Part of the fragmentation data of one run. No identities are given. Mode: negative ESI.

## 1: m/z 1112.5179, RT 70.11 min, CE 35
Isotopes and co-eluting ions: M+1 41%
1093.1460	100
1085.0322	96
1067.7400	91
1083.7634	76
918.9111	50
1082.1705	29

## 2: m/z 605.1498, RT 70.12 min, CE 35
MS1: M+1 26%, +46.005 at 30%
269.1417	100
563.2862	54
473.2007	36
545.2713	34
270.0693	4

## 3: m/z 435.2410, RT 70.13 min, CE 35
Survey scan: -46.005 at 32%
389.1523	100
400.1426	62
417.1200	54
373.4367	31
359.1285	26
398.0096	23
353.3735	17
403.3778	16
335.2588	15
321.1909	14
404.8670	13
159.0686	13
393.3361	12
372.1568	11

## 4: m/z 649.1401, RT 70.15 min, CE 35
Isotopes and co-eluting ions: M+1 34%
605.2929	100
415.2490	7
631.5336	7
397.1602	6
602.0701	5

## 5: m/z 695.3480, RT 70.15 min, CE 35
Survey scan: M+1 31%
649.9788	100
650.5982	55
631.9673	22
595.4288	21
633.5394	18
652.6511	17
648.9091	14
664.1304	14
402.4713	13
270.1600	13
534.1742	13
590.2471	11
678.5800	11
357.3592	11

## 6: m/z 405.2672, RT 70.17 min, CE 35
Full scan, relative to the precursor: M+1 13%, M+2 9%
359.3547	100
341.3109	28
387.2052	15
361.2556	8
358.2122	6
388.3419	5

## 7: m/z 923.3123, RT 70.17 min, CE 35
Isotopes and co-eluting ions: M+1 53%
729.2886	100
728.2847	71
727.1434	37
906.1327	31
906.9817	10
880.5779	10
838.7650	8
864.9025	8
782.2164	7
828.3203	6
783.1619	5
907.8415	5
640.5070	4

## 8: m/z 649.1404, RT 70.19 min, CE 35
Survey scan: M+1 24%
605.3296	100
397.3138	9
587.7264	8
631.6763	8
473.4147	5

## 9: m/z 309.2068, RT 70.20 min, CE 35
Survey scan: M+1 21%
291.2413	100
183.0740	60
209.1303	21
273.1531	12
239.1973	10
229.1484	8
262.9891	5
265.2381	5
247.2527	4

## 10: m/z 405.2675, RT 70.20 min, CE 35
359.2853	100
387.4032	10
361.1927	6

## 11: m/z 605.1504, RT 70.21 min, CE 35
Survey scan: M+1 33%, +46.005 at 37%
269.0554	100
563.2881	71
545.2675	23
473.1232	22
443.1751	8

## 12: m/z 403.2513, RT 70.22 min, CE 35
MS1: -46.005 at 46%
357.1751	100
339.3808	52
385.0724	24
367.1806	9
383.1224	6
303.2610	6
241.1254	6
375.0822	4

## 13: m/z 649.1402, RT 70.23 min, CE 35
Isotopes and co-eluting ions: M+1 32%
605.2896	100

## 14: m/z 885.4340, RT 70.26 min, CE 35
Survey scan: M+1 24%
766.8189	100
738.0554	62
801.1302	56
867.4827	51
841.5003	49
485.4696	38
809.4454	34
785.1920	31
639.7051	26
733.3756	26
602.3398	24
881.3622	24
838.5297	24
415.2122	22

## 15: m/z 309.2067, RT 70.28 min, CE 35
291.2971	100
183.0659	45
209.0773	23
239.1932	13
273.2507	12
229.2011	9
221.2274	7

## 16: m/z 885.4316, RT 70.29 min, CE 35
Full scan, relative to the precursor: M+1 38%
867.0348	100
841.3941	40
867.7939	31
800.4774	23
881.2658	20
306.3293	19
855.4698	17
836.9959	16
861.7739	16
706.4741	11
856.5633	11
853.2393	10
866.0517	9
483.2463	9

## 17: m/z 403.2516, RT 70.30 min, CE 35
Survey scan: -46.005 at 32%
357.2335	100
339.2612	93
385.2404	57
387.1012	11
359.2040	10
383.0533	9
369.3120	8
187.2030	6
304.8435	6
270.2649	5
300.3731	5
289.2603	5
228.7583	4
258.1503	4

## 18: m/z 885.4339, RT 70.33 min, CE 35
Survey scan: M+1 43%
781.1304	100
787.1211	95
563.3197	65
799.6275	64
849.3588	43
787.9733	41
764.5739	40
813.6496	32
737.2919	29
762.8878	28
866.3325	27
797.5331	27
751.7283	26
810.2628	25

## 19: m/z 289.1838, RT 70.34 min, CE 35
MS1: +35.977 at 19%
271.1769	100
245.0616	5

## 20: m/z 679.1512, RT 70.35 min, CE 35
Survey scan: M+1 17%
635.2525	100
661.5529	5

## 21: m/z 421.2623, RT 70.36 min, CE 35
375.2664	100
357.3320	79
325.3720	46
403.1820	26
339.3436	19
321.2816	12
377.3165	10
391.3668	9
253.2830	8
273.3313	7
384.3298	7
216.1592	6
379.0784	6
371.1880	6

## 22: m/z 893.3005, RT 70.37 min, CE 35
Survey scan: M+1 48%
875.4781	100
845.3463	70
697.1110	62
717.3970	47
874.6090	35
751.2950	28
747.2242	25
857.3860	18
501.2913	13
699.5984	13
603.4666	13
489.3807	10
497.2868	10
429.3411	9

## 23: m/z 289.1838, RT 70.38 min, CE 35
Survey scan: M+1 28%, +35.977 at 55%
271.2275	100

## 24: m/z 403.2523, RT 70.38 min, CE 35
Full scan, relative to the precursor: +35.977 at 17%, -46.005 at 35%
357.2358	100
339.2816	50
385.4125	14
359.1276	13
275.1395	8
341.2638	8
171.0792	7
367.1506	5
283.0660	5
369.0203	5
382.8216	4
315.3607	4

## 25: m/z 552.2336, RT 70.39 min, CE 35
489.4681	100
456.4551	10
221.8608	10
516.0876	10
462.1010	8
514.4760	5
193.9852	4
365.3530	4

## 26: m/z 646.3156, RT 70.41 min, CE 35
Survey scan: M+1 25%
272.1631	100
254.0308	31
373.3851	28
602.4069	16
628.1447	14
517.4333	5

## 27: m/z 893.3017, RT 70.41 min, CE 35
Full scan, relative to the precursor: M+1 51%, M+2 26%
875.2576	100
845.2736	54
697.3669	38
717.2896	28
751.3688	28
809.4383	10
537.4510	10
849.4310	10
746.4373	10
857.3743	8
699.3467	8
831.1750	7
519.3430	7
747.3528	7

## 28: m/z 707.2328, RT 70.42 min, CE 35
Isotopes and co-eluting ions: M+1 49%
471.1575	100
539.0596	76
663.1296	32
513.1871	20
495.1398	17
557.0203	8
675.1178	8
469.0494	7
307.1460	6
463.4089	6
688.2584	6
375.2369	5
660.5710	5
349.2020	5

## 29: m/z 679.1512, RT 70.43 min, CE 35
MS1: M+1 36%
635.2781	100
661.5409	5
605.3782	4

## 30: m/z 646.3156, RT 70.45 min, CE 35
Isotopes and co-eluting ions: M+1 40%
272.1874	100
373.3847	21
254.1469	18
602.3260	7
628.4317	5

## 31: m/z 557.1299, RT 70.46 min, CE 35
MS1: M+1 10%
513.2245	100
457.1876	5

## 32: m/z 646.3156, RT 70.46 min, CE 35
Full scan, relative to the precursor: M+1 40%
272.1083	100
273.1137	29
374.3343	24
254.0633	24
603.3201	14
373.2307	14
255.1187	11
306.2382	8
210.0997	7
307.2086	6

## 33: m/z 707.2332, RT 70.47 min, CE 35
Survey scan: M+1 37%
471.1763	100
539.2156	61
663.0703	26
513.3047	23
495.2083	21
689.4181	6
307.1414	6
688.5384	5
453.2020	4

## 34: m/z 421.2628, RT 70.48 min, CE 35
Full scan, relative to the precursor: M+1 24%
357.3094	100
375.0583	59
339.2831	58
403.4592	46
325.2100	30
255.2413	11
377.1163	11
379.0240	9
249.2236	9
228.8787	7
363.3310	7
299.1168	5
392.1767	5
389.7533	5

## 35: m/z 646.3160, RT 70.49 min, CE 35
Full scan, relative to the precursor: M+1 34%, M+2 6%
272.0962	100
254.0758	23
373.3672	22
602.4249	8
306.1654	6
628.0200	6

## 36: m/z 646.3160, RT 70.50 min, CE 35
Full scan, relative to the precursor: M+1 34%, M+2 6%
272.0942	100
273.1893	54
374.3611	26
254.1786	19
373.3320	15
629.2561	11
255.1277	7
585.2947	5
603.2609	5

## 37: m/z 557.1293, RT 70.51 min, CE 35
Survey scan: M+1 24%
513.2999	100
512.6669	15

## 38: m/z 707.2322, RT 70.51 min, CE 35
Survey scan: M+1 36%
471.2373	100
539.1177	32
663.0614	19
513.2983	13
495.1788	12
557.1662	7
660.7484	5
427.3768	5
688.6557	5

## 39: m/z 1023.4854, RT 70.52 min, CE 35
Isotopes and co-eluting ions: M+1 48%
977.2793	100
744.7965	53
849.4302	47
961.7959	41
727.4728	29
978.5609	28
597.5724	24
519.0028	20
563.3351	17
595.1483	12
661.4708	11
740.3379	10

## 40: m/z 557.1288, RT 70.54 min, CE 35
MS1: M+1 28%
513.1877	100
539.5422	4

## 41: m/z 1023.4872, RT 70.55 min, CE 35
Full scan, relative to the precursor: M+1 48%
434.4466	100
685.3545	98
711.0729	70
999.6108	61
949.4952	59
628.9101	48
1006.4851	48
976.3030	40
1004.9519	27
979.6470	14
1005.5717	12
905.5569	11

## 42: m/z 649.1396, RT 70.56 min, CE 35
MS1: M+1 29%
606.2866	100
272.2448	74
273.1128	33
644.0605	19
274.1425	19
555.4012	18
631.3723	17
415.3555	15
604.3304	13
244.0103	12
620.8735	11
363.2104	11
507.6614	10
551.5739	10

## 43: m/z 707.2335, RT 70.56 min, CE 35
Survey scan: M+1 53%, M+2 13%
472.2704	100
471.2172	70
664.3546	50
540.1291	49
514.1544	27
690.3536	25
495.3011	21
496.4220	18
662.5074	16
598.7719	12
539.2538	11
557.0209	10
427.0333	7
685.2458	7

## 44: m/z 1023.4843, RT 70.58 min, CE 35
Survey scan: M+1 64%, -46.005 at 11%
979.6156	100
590.2476	61
927.4779	40
710.7015	23
556.2301	20
842.1438	18
1012.2942	18
951.6218	14
563.0641	11
702.6580	10

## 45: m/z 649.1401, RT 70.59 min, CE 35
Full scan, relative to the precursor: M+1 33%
606.2466	100
272.0529	62
273.2088	56
605.4177	42
632.3116	39
631.4952	32
604.5919	29
633.0567	22
628.2265	17
603.3290	16
494.4527	13
273.9404	11
608.8978	11
558.2258	10

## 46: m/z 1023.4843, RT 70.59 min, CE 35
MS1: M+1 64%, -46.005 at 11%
934.4458	100
1005.3130	46
941.1166	39
919.8962	17
991.5211	16
922.7263	15
733.5078	12
978.0719	9

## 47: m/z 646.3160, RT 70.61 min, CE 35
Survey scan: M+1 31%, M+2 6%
272.2345	100
273.0868	49
274.2223	36
375.4067	28
630.2155	15
254.1916	13
479.5270	10
583.0153	9
374.3967	8
610.5558	6
619.7818	6
257.2925	5
211.2474	5
255.1759	4

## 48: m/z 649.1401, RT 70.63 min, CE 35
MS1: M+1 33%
606.2029	100
273.1133	20
255.1552	15
511.6108	8
587.5584	8
505.3969	8
556.2131	7
635.4016	7
307.1843	6
419.4146	6
584.6111	5
614.4656	5
476.2921	4

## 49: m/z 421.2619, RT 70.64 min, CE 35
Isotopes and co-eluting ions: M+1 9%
357.3047	100
403.1700	53
374.8742	51
339.3550	39
325.3015	27
405.4298	16
379.3117	13
327.2977	11
353.3705	10
377.4008	8
337.1970	7
329.9703	7
385.1575	6
343.3696	6

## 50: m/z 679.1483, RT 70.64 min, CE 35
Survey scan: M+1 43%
635.1778	100
642.4059	5
660.7051	4

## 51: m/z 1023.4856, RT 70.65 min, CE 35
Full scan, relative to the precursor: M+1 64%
511.0492	100
809.9946	90
987.5081	47
715.0680	16
979.9072	11

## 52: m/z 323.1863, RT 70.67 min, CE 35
305.2872	100
287.1790	34
209.1299	29
265.2265	9
279.1878	7
259.2412	7
231.1965	7
247.2016	6

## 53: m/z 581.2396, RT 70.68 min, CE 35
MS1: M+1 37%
538.4017	100
494.4272	54
537.3263	42
493.3179	17
564.3318	5

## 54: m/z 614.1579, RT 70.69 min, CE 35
595.6009	100
431.2039	83
596.2466	76
569.3215	68
449.2891	57
450.2516	54
551.3514	39
577.7545	39
575.9351	37
487.0364	36
541.2838	33
568.0539	33
512.0480	32
296.1825	29

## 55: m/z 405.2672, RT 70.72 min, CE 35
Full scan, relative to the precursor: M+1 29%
359.3033	100
341.3886	23
387.2476	9

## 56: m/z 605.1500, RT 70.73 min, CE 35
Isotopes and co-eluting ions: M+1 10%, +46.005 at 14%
269.1051	100
563.2352	55
473.1802	33
545.2891	30
443.3509	6
560.4540	5
455.2747	5
311.2091	4

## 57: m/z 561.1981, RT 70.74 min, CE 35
515.2585	100
486.8923	100
516.8551	94
547.3686	57
499.1709	50
257.0662	42
541.4687	41
329.3961	40
351.1402	33
335.3584	26
507.3129	26
414.2887	25
300.9058	25
415.3220	24

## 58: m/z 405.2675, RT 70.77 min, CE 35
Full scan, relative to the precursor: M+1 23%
359.2380	100
341.3698	34
387.3027	9

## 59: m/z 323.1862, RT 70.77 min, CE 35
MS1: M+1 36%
305.2925	100
287.2883	52
209.1696	39
265.2875	21
279.2181	7
259.2288	5
231.2174	5
235.2851	5
124.9163	4
113.0623	4

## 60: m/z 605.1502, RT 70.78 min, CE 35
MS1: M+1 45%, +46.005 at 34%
269.0673	100
563.2371	65
473.2062	36
545.2831	36
311.1459	10
443.2248	9
586.5526	5
561.4000	4
560.3304	4

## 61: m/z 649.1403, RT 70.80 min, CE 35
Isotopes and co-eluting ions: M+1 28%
605.3372	100
604.7259	8
631.1697	7
325.1848	4
272.0875	4
308.2248	4

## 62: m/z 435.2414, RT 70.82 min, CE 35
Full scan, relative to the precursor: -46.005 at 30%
400.3260	100
389.0330	99
417.2282	50
253.0573	47
353.4340	45
398.9204	45
391.2854	26
397.4643	21
297.3214	20
371.4487	20
378.7516	20
241.0325	19
301.2006	17
273.0576	15

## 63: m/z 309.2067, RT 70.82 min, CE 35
291.2407	100
239.2217	32
221.1799	11
195.1301	9
273.2178	8
265.0862	5
209.1715	5
171.0842	5
229.0858	4

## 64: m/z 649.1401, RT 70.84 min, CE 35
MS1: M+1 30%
605.2759	100
631.4252	9
337.1525	5
272.1160	5
461.4037	4
616.2908	4

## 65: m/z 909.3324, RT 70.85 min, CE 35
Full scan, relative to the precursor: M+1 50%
713.3477	100
861.4673	11
767.5253	8
891.0987	5

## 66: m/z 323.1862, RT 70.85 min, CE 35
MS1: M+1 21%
305.2415	100
209.1850	70
287.2835	43
265.2497	26
231.1882	11
277.2552	10
279.1783	8
259.1519	7
261.2743	7
235.0520	5
243.0772	5
246.9801	5
112.9735	4

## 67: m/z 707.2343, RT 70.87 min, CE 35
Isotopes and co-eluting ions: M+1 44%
472.2736	100
471.3883	95
540.0514	77
514.2729	49
539.2969	43
663.8245	41
367.0227	31
495.4669	28
545.2780	24
439.6711	23
378.0246	21
268.7527	19
524.5629	18
675.7338	16

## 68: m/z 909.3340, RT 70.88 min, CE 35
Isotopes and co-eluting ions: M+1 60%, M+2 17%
713.3409	100
861.4555	6
767.4730	6

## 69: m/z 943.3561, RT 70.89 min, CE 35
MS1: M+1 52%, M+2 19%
899.2408	100
563.1243	92
858.0275	52
910.6972	46
451.0641	45
900.7598	38
617.1797	32
826.0801	30
735.5835	24
898.5870	19
913.8176	15
925.4396	15
607.1364	15
911.3250	15

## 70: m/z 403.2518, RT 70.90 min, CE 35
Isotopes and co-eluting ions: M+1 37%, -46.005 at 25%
357.2412	100
339.3760	60
385.2133	39
356.2234	9
394.1039	8
318.9075	6
383.2411	5
245.1405	5
284.2874	4
375.2129	4

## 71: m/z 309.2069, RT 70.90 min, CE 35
291.2538	100
239.2553	26
183.1501	15
209.2500	9
195.1025	8
273.2391	7
171.0925	7
229.1151	6
221.2166	6
185.1428	5
263.1581	4

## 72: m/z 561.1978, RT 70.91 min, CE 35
397.2701	100
306.1987	80
329.3842	76
363.2368	70
541.0815	65
515.6248	65
514.8213	49
525.1476	45
441.2684	42
476.7664	36
320.9924	36
533.3927	33
344.9413	32
288.1219	32

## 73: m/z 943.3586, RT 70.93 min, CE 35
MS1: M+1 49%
899.2731	100
563.2543	77
920.7380	67
564.5596	59
868.7012	44
275.0217	43
925.6667	32
855.1390	29
485.1379	27
896.8486	22
324.2206	21
815.0614	19
899.9579	18
916.0123	16

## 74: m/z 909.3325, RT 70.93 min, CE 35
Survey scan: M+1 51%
713.4214	100
861.5549	6
891.3969	6
767.4557	5

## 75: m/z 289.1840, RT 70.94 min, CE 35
271.2068	100
245.1246	6

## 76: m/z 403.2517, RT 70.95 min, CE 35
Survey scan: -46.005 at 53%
357.1062	100
339.2604	52
385.3230	31
357.8662	11
313.1136	10
359.2195	8
329.3014	7
384.6944	6
375.2476	5
171.0509	5
341.1389	5
370.9756	5
335.1057	5
311.1552	4

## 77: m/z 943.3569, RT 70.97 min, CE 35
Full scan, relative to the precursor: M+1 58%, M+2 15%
899.5461	100
842.0865	70
788.2649	67
881.3731	49
878.9896	46
769.3334	43
884.1348	41
925.4036	39
631.6212	28
920.7325	26
731.4796	24
897.2499	19
457.3196	17
635.4899	16

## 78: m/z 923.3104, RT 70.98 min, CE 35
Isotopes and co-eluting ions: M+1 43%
905.4464	100
727.3214	63
875.4156	61
747.1200	45
904.7614	18
781.3273	16
711.2841	16
729.5422	15
519.3931	13
567.3264	11
887.3125	9
549.2557	8
860.7855	8
445.7099	8

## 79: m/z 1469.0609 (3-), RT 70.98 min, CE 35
1450.3319	100
1151.4558	85
1630.2651	82
1008.5858	74
617.3705	42

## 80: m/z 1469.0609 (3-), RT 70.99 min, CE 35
1030.0869	100
1246.6890	52

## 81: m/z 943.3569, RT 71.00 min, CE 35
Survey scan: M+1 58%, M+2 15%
900.2220	100
564.3723	69
925.6047	57
882.2457	57
633.5809	50
793.4791	45
780.0818	39
744.2461	30
305.8804	30
732.4324	25
926.3799	18
902.5521	18
884.6601	17
801.5229	14

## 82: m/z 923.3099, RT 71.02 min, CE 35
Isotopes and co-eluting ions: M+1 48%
905.3287	100
875.2410	78
747.3619	57
727.3533	36
549.3408	24
904.6773	19
781.3121	17
729.4217	15
887.3080	15
726.6475	13
699.0240	7
519.4035	7
371.2094	6
883.0129	5

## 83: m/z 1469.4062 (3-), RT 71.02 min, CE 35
1168.6173	100
1383.2981	98
1335.5106	93

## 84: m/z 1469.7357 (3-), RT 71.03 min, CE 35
1454.1613	100
1088.6475	17
721.3612	7
923.6418	4

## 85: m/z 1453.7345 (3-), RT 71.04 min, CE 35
1433.0651	100
1295.5831	78
1429.0664	75
1438.9160	73
1310.2111	42
1829.2585	27
1422.9862	21
1428.3077	18
1424.5437	17
1944.2185	17
1965.7828	15
1433.7900	12
1418.6133	10
1350.8420	10

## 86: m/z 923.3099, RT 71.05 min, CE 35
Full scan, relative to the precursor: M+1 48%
906.2921	100
876.2108	87
748.2622	75
728.3466	56
727.1765	36
747.4324	33
905.3408	32
782.2379	23
730.4881	17
875.3674	11
888.2580	10
567.4958	10
729.3991	9
552.4163	9

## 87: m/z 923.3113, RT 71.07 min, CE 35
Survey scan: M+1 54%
905.4187	100
875.3941	55
747.3256	49
727.3405	39
904.8182	19
781.3079	16
729.3455	16
567.3007	11
887.2167	8
519.2651	4
549.2833	4

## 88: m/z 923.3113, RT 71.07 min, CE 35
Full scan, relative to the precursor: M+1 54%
906.2383	100
748.3367	28
876.4495	25
875.6911	23
728.4075	20
726.8654	17
905.3585	15
782.4536	12
730.2487	11
747.6280	11
567.2303	11
727.7596	7
568.2991	7
888.1465	7

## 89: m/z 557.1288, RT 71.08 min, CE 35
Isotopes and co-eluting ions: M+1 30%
513.2192	100

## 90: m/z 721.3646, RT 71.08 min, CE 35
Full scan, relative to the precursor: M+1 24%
675.1438	100
396.8834	12
471.4483	7
703.1863	7
608.5519	7
639.5074	7
496.1339	6
706.7619	4
565.3425	4

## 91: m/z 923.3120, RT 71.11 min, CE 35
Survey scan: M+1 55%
906.3511	100
905.2818	77
727.2561	42
876.2839	41
747.2551	37
875.2914	36
728.3984	33
748.2726	17
781.2903	15
567.2532	14
782.2841	12
730.3895	11
549.2018	8
520.4238	7

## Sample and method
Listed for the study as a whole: Petroselinum crispum, blank sample
MS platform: LTQ-FT (Thermo Fisher Scientific)
Run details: organism: Petroselinum crispum; treatment: cultivation shelf grown; cultivar: Paramount; tissue: shoot
Data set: LC-MS analysis of parsley
Accession: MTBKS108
